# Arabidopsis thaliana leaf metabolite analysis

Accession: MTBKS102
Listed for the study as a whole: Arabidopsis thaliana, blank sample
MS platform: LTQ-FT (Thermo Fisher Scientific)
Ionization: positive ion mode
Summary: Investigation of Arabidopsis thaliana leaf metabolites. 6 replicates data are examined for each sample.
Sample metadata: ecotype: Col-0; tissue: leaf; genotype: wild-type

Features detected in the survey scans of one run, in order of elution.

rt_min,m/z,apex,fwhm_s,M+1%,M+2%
13.45,811.918,1.5e4,11,-,-
13.45,1125.632,3.9e3,9,-,-
13.51,308.002,2.6e4,6,-,-
13.54,1139.652,2.9e4,5,-,-
13.54,311.995,2.3e4,5,-,-
13.54,236.184,2.2e4,5,-,-
13.56,1101.641,6.4e3,14,-,-
13.57,540.612,1.3e4,19,-,-
13.57,376.055,5.8e3,6,-,-
13.59,249.206,1.4e4,11,-,-
13.61,349.993,1.9e4,11,-,-
13.62,335.028,2.0e4,14,-,-
13.62,282.155,9.1e3,6,-,-
13.64,483.066,3.4e4,11,29,-
13.64,323.069,8.8e3,6,-,-
13.65,236.184,2.0e4,5,-,-
13.65,311.995,1.9e4,10,-,-
13.67,321.040,1.9e4,13,-,-
13.67,249.206,1.4e4,5,-,-
13.67,1147.756,9.5e3,29,-,-
13.68,282.155,1.6e4,5,-,-
13.70,351.001,8.7e3,8,-,-
13.73,249.206,1.6e4,7,-,-
13.73,1123.623,1.6e4,10,-,-
13.73,609.264,9.5e3,11,-,-
13.74,378.039,9.7e3,13,-,-
13.81,249.206,1.7e4,7,-,-
13.82,953.438,1.1e4,5,-,-
13.82,611.287,9.5e3,11,-,-
13.84,311.995,2.2e4,4,-,-
13.89,534.088,1.6e4,7,-,-
13.89,282.155,1.3e4,7,-,-
13.90,307.996,4.9e3,5,-,-
13.92,1126.687,1.5e4,6,-,-
13.92,249.206,1.5e4,5,-,-
13.98,249.206,1.7e4,12,-,-
13.98,1104.707,5.7e3,10,-,-
14.01,377.041,1.4e4,4,-,-
14.02,376.041,1.3e4,6,-,-
14.09,307.996,6.0e3,8,-,-
